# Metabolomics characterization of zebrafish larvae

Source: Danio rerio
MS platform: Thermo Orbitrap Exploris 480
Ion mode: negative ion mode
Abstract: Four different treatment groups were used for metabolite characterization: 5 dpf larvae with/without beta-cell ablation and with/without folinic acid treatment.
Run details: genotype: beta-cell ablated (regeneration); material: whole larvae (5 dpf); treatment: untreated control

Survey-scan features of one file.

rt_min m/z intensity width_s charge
3.92 467.297 5.6e4 8 -
3.92 259.058 5.4e4 9 -
3.93 152.002 2.7e5 11 -
3.93 356.099 2.7e5 17 1
3.93 332.045 2.3e5 7 1
3.93 494.325 1.9e5 6 1
3.93 374.222 1.6e5 9 1
3.93 291.018 1.4e5 10 -
3.93 180.860 1.2e5 23 -
3.93 516.323 1.2e5 7 1
3.93 112.999 1.2e5 15 -
3.93 479.298 1.1e5 8 -
3.93 71.014 1.0e5 12 -
3.93 286.003 9.4e4 9 -
3.93 87.020 9.0e4 12 -
3.93 476.278 7.7e4 10 -
3.93 210.077 6.7e4 10 -
3.93 269.060 6.5e4 7 -
3.93 152.047 5.6e4 23 -
3.94 141.019 2.5e5 3 -
3.94 273.128 1.6e5 16 1
3.94 180.067 1.1e5 16 -
3.94 328.045 1.0e5 9 -
3.94 205.035 9.6e4 15 -
3.94 190.039 7.8e4 18 -
3.94 178.087 5.8e4 9 -
3.94 352.013 5.7e4 11 -
3.95 233.030 3.8e5 36 -
3.95 258.055 3.4e5 14 -
3.95 199.011 2.2e5 14 -
3.95 441.081 2.2e5 10 1
3.95 466.294 1.9e5 7 -
3.95 508.341 1.8e5 7 1
3.95 260.051 1.5e5 11 -
3.95 115.004 1.1e5 62 -
3.95 251.081 9.7e4 16 -
3.95 126.987 6.3e4 7 -
3.97 255.028 4.3e5 36 -
3.97 111.020 3.6e5 16 -
3.97 203.056 2.0e5 8 -
3.97 137.036 1.7e5 11 -
3.97 277.096 1.7e5 21 -
3.97 177.023 8.9e4 19 -
3.97 461.114 7.0e4 14 -
3.97 279.039 5.3e4 16 -
3.99 155.866 1.2e5 16 -
4.01 88.004 3.8e5 13 -
4.01 95.025 2.6e5 16 -
4.01 153.869 1.9e5 14 -
4.01 158.082 9.0e4 15 -
4.01 202.091 6.0e4 18 -
4.01 173.046 5.4e4 5 -
4.02 117.056 4.0e5 25 -
4.02 138.067 2.0e5 20 -
4.03 115.040 1.4e5 18 -
4.05 154.026 4.4e5 12 -
4.05 193.035 3.8e5 3 -
4.05 183.016 3.3e5 3 -
4.05 166.051 3.2e5 14 1
4.05 893.545 2.7e5 12 1
4.05 210.044 2.5e5 13 -
4.05 809.495 2.3e5 17 -
4.05 186.114 2.2e5 16 1
4.05 199.025 2.0e5 28 -
4.05 221.039 1.8e5 38 -
4.05 373.078 1.8e5 13 -
4.05 162.023 1.7e5 16 -
4.05 232.048 1.4e5 20 -
4.05 487.306 1.2e5 30 -
4.05 341.052 1.2e5 8 -
4.05 896.544 1.2e5 13 1
4.05 168.037 8.6e4 18 -
4.05 165.099 8.4e4 13 -
4.05 438.299 7.2e4 4 -
4.05 280.037 7.2e4 8 -
4.07 104.025 2.6e5 29 -
4.08 79.030 4.0e5 10 -
4.08 102.957 6.7e4 19 -
4.09 202.091 6.1e4 8 -
4.10 398.062 5.9e4 14 -
4.11 88.004 4.0e5 12 -
4.14 101.024 3.7e5 16 1
4.14 117.056 3.4e5 3 -
4.14 106.041 2.0e5 19 -
4.14 119.017 6.2e4 15 -
4.14 187.073 5.9e4 18 -
4.17 153.086 3.8e5 43 -
4.17 193.086 2.9e5 21 -
4.17 257.025 1.3e5 35 -
4.17 232.925 9.7e4 3 -
4.17 274.068 7.2e4 18 -
4.17 131.010 6.6e4 10 -
4.18 213.017 6.4e4 21 -
4.21 117.056 3.0e5 21 -
4.22 260.041 5.3e4 16 -
4.23 116.929 5.6e5 12 -
4.23 277.086 1.2e5 27 -
4.23 171.030 9.5e4 32 -
4.23 263.044 8.6e4 14 -
4.23 165.041 8.0e4 16 -
4.23 137.986 7.5e4 18 -
4.23 247.046 5.9e4 22 -
4.23 202.091 5.6e4 4 -
4.24 219.051 2.3e5 31 1
4.24 201.040 2.0e5 28 -
4.24 194.906 1.7e5 3 -
4.24 159.030 1.5e5 31 -
4.24 244.046 8.8e4 20 -
4.25 94.981 6.6e4 20 -
4.27 85.004 5.9e5 4 -
4.27 115.040 7.7e4 18 -
4.28 99.009 3.5e5 3 1
4.33 174.964 7.5e4 22 -
4.33 158.021 7.5e4 14 -
4.33 115.015 6.9e4 16 -
4.35 161.046 1.1e5 28 -
4.35 829.607 8.0e4 7 1
4.35 162.982 7.1e4 58 -
4.36 105.038 1.1e5 34 -
4.36 389.055 8.4e4 24 -
4.36 218.963 6.7e4 7 -
4.36 273.146 5.8e4 31 -
4.38 99.009 3.5e5 4 -
4.38 420.098 3.2e5 11 -
4.38 243.034 2.0e5 15 -
4.38 201.027 1.5e5 14 -
4.38 237.017 1.2e5 36 -
4.38 635.195 1.2e5 10 -
4.38 333.989 7.8e4 7 -
4.38 91.004 7.6e4 35 -
4.38 343.061 5.7e4 19 -
4.38 405.104 5.7e4 38 -
4.39 79.030 4.3e5 14 -
4.39 235.060 3.8e5 11 -
4.39 283.264 3.4e5 35 -
4.39 255.233 3.1e5 36 -
4.39 201.113 2.7e5 21 -
4.39 186.031 2.3e5 84 -
4.39 352.043 1.8e5 16 -
4.39 611.157 7.9e4 13 -
4.39 410.095 6.2e4 7 -
4.39 238.913 5.6e4 27 -
4.39 302.051 5.6e4 15 -
4.39 188.952 5.6e4 109 -
4.39 351.999 5.4e4 7 -
4.40 296.090 5.9e5 26 -
4.40 420.080 6.5e4 10 -
4.41 392.062 5.4e4 11 -
4.42 88.004 4.5e5 23 -
4.42 354.040 5.9e4 17 -
4.43 297.059 3.9e5 10 -
4.43 294.102 2.6e5 22 -
4.43 234.048 1.7e5 16 -
4.43 470.137 1.6e5 8 -
4.43 234.076 1.5e5 20 -
4.43 357.080 1.3e5 11 -
4.43 204.942 1.1e5 11 -
4.43 294.113 1.0e5 24 -
4.43 438.090 7.0e4 11 -
4.43 158.941 6.8e4 5 -
4.43 421.081 6.4e4 16 -
4.43 203.946 6.2e4 18 -
4.43 551.137 5.8e4 10 -
4.43 271.004 5.7e4 14 -
4.44 280.031 1.0e5 16 -
4.44 376.087 7.2e4 7 -
4.44 297.092 6.5e4 14 -
4.44 588.169 6.4e4 10 -
4.45 194.906 1.6e5 7 -
4.45 100.961 7.9e4 6 -
4.45 135.971 5.3e4 9 -
4.47 112.986 3.2e5 76 -
4.47 362.072 3.1e5 28 1
4.47 187.025 3.0e5 42 -
4.47 161.936 1.9e5 15 -
4.47 151.040 1.5e5 61 -
4.47 73.522 1.0e5 25 -
4.47 480.119 9.6e4 11 -
4.47 174.982 7.9e4 6 -
4.47 266.015 7.4e4 19 -
4.47 528.149 7.0e4 10 -
4.47 162.934 6.1e4 22 -
4.47 160.939 5.5e4 5 -
4.48 159.939 4.3e5 18 -
4.48 208.986 1.8e5 44 -
4.48 215.073 1.5e5 10 -
4.48 122.025 1.4e5 18 -
4.48 141.016 1.1e5 5 -
4.48 127.001 1.0e5 12 -
4.48 810.508 7.9e4 23 -
4.48 421.101 7.2e4 14 -
4.48 144.992 6.2e4 29 -
4.48 895.558 5.7e4 29 -
4.48 122.976 5.6e4 28 -
4.49 83.025 7.6e4 71 -
4.53 298.042 6.6e4 20 -
4.55 226.013 6.0e4 10 -
4.55 564.344 6.0e4 15 -
4.56 862.559 7.7e4 3 -
4.56 819.529 7.6e4 16 1
4.56 294.050 6.9e4 16 -
4.56 222.063 6.1e4 17 -
4.57 175.042 5.8e4 28 -
4.59 82.961 6.9e4 3 -
4.61 845.544 2.3e5 20 1
4.61 103.015 1.0e5 60 -
4.61 849.548 8.6e4 7 -
4.61 760.492 7.4e4 6 -
4.61 138.988 6.6e4 4 -
4.61 227.202 5.9e4 18 -
4.62 172.958 5.7e5 3 -
4.62 303.003 5.0e5 12 1
4.62 79.030 4.3e5 7 -
4.62 281.249 4.0e5 56 -
4.62 191.020 2.9e5 57 -
4.62 196.045 2.4e5 14 -
4.62 194.906 2.2e5 5 -
4.62 103.004 2.0e5 52 -
4.62 189.034 2.0e5 14 -
4.62 315.003 1.6e5 11 -
4.62 232.924 1.2e5 3 -
4.62 109.986 1.2e5 44 -
4.62 294.056 1.1e5 17 -
4.62 428.049 1.1e5 11 -
4.62 468.101 9.3e4 23 -
4.62 338.074 8.7e4 5 -
4.62 154.947 8.5e4 5 -
4.62 196.994 8.3e4 3 -
4.62 284.268 8.2e4 41 -
4.62 486.111 7.7e4 13 -
4.62 218.963 7.1e4 11 -
4.62 193.035 6.9e4 3 -
4.62 259.112 6.7e4 4 -
4.62 185.082 6.2e4 17 -
4.62 426.090 5.8e4 14 -
4.62 206.068 5.5e4 24 -
4.64 127.003 7.4e4 5 -
4.64 189.004 6.0e4 26 -
4.64 321.083 5.4e4 14 -
4.67 99.009 5.9e5 4 -
4.67 95.025 2.8e5 51 -
4.67 347.050 1.6e5 8 -
4.67 300.987 1.1e5 10 -
4.67 112.972 9.2e4 9 -
4.67 82.961 8.9e4 7 -
4.67 347.028 8.2e4 14 -
4.67 282.252 8.2e4 78 -
4.67 178.037 6.5e4 13 -
4.68 303.053 5.3e4 18 -
4.69 71.014 1.1e5 35 -
4.70 116.929 4.3e5 9 -
4.70 216.015 2.2e5 26 -
4.70 109.041 1.9e5 23 -
4.70 202.091 6.9e4 37 -
4.72 105.017 9.2e4 18 -
4.74 173.009 5.7e5 42 1
4.74 254.015 3.1e5 43 -
4.74 111.009 2.5e5 33 -
4.74 142.999 2.5e5 29 -
4.74 295.067 1.4e5 32 -
4.74 377.055 9.5e4 29 -
4.74 237.025 7.1e4 25 -
4.74 219.015 6.6e4 23 -
4.75 210.983 7.6e4 22 -
4.76 112.988 2.3e5 33 -
4.76 234.026 1.7e5 28 -
4.78 200.998 6.8e4 15 -
4.78 237.055 5.7e4 16 -
4.85 88.004 3.3e5 6 -
4.85 149.064 1.0e5 15 -
4.85 343.098 8.2e4 13 -
4.86 349.098 1.5e5 37 -
4.86 172.098 8.9e4 18 -
4.86 106.078 7.1e4 13 -
4.86 269.105 7.0e4 20 -
4.86 263.140 6.3e4 14 -
4.89 116.929 4.2e5 10 -
4.90 150.067 3.9e5 16 -
4.90 133.060 1.2e5 15 -
4.90 837.525 8.2e4 27 -
4.90 164.035 7.1e4 22 -
4.90 481.247 7.1e4 30 2
4.90 482.254 6.5e4 16 -
4.91 99.009 5.3e5 10 -
4.91 765.577 5.5e4 18 -
4.98 120.032 2.7e5 55 -
4.98 875.563 1.1e5 21 -
4.98 762.576 1.0e5 24 -
4.98 323.062 7.4e4 14 -
4.98 161.017 7.1e4 15 -
4.98 202.069 5.7e4 18 -
4.98 158.046 5.4e4 31 -
4.99 354.048 7.0e4 14 -
5.01 162.021 4.6e5 14 -
5.01 171.066 4.2e5 23 1
5.01 787.511 1.5e5 27 -
5.01 117.028 1.2e5 16 -
5.01 888.575 7.8e4 24 1
5.01 244.175 7.2e4 17 -
5.01 202.090 6.0e4 7 -
5.02 129.019 4.5e5 46 -
5.03 88.004 3.7e5 8 -
5.03 104.025 2.8e5 48 -
5.05 202.066 6.2e4 25 -
5.06 103.015 8.2e4 10 -
5.07 872.564 1.6e5 27 -
5.09 160.038 6.8e4 48 -
5.10 243.171 5.2e5 21 -
5.10 324.060 4.3e5 29 -
5.10 278.090 3.9e5 21 1
5.10 88.004 3.6e5 4 -
5.10 871.560 3.4e5 27 -
5.10 251.059 2.8e5 29 -
5.10 786.508 2.7e5 26 -
5.10 293.176 2.0e5 39 -
5.10 874.560 1.8e5 22 -
5.10 194.906 1.5e5 3 -
5.10 257.206 7.9e4 16 -
5.10 196.994 7.4e4 3 -
5.10 291.099 5.5e4 22 -
5.10 295.228 5.3e4 22 -
5.11 134.047 5.9e5 15 -
5.11 109.041 3.0e5 24 -
5.11 143.046 1.4e5 12 -
5.11 220.065 8.6e4 22 1
5.14 143.039 8.4e4 6 -
5.15 232.925 9.8e4 14 -
5.15 245.114 5.8e4 16 -
5.18 88.004 3.9e5 7 -
5.18 107.053 1.2e5 6 -
5.18 833.544 5.3e4 26 -
5.19 103.015 9.0e4 4 -
5.20 104.025 2.8e5 41 -
5.20 102.010 1.7e5 28 -
5.20 192.990 7.9e4 8 -
5.23 79.030 4.5e5 18 -
5.23 235.046 3.1e5 33 -
5.23 143.039 1.5e5 14 -
5.23 293.052 1.4e5 12 -
5.23 99.030 1.3e5 17 -
5.23 228.062 7.3e4 15 -
5.23 200.019 6.8e4 9 -
5.23 227.104 6.0e4 20 -
5.24 171.008 2.5e5 15 -
5.24 747.566 1.2e5 27 -
5.24 302.057 6.6e4 11 -
5.24 261.061 5.3e4 20 -
5.25 116.929 5.9e5 60 -
5.25 143.033 4.4e5 18 -
5.25 99.009 4.1e5 18 -
5.25 173.005 1.3e5 12 -
5.25 136.028 1.3e5 16 -
5.25 107.054 1.2e5 8 -
5.25 181.072 8.2e4 12 -
5.25 180.034 7.9e4 17 -
5.25 761.582 7.6e4 6 -
5.25 136.892 7.5e4 12 -
5.25 222.044 6.5e4 21 -
5.26 178.072 1.2e5 18 -
5.26 180.013 8.1e4 14 -
5.26 202.091 6.1e4 10 -
5.26 202.066 5.9e4 8 -
5.26 171.043 5.8e4 16 -
5.26 158.939 5.3e4 9 -
5.27 230.065 6.3e4 18 -
5.27 113.989 5.3e4 18 -
5.28 362.072 7.0e4 13 -
5.30 103.015 1.0e5 31 -
5.33 79.030 4.1e5 7 -
5.33 92.007 5.6e4 16 -
5.34 825.547 2.1e5 15 -
5.34 748.568 1.2e5 14 -
5.35 89.007 1.8e5 7 -
5.35 330.061 1.2e5 14 -
5.35 204.023 9.0e4 14 -
5.35 261.128 8.8e4 13 -
5.35 294.106 6.9e4 18 -
5.35 352.043 6.6e4 12 -
5.35 357.080 5.3e4 15 -
5.36 290.063 1.5e5 20 -
5.36 252.063 1.0e5 12 -
5.36 141.989 1.0e5 14 -
5.39 279.039 4.9e5 20 1
5.39 73.030 2.7e5 14 -
5.39 589.176 2.5e5 8 1
5.39 290.071 7.1e4 14 -
5.39 289.038 6.9e4 3 -
5.39 297.092 6.5e4 23 -
5.39 379.101 6.4e4 6 -
5.39 216.053 6.3e4 10 -
5.40 192.053 1.1e5 24 -
5.40 286.068 1.0e5 23 -
5.40 239.078 7.0e4 14 -
5.41 90.028 2.0e5 5 -
5.41 235.060 1.7e5 28 -
5.41 215.073 1.3e5 9 -
5.41 347.109 6.7e4 17 -
5.41 553.152 5.4e4 5 -
5.42 394.099 6.2e4 12 -
5.43 85.004 5.8e5 3 -
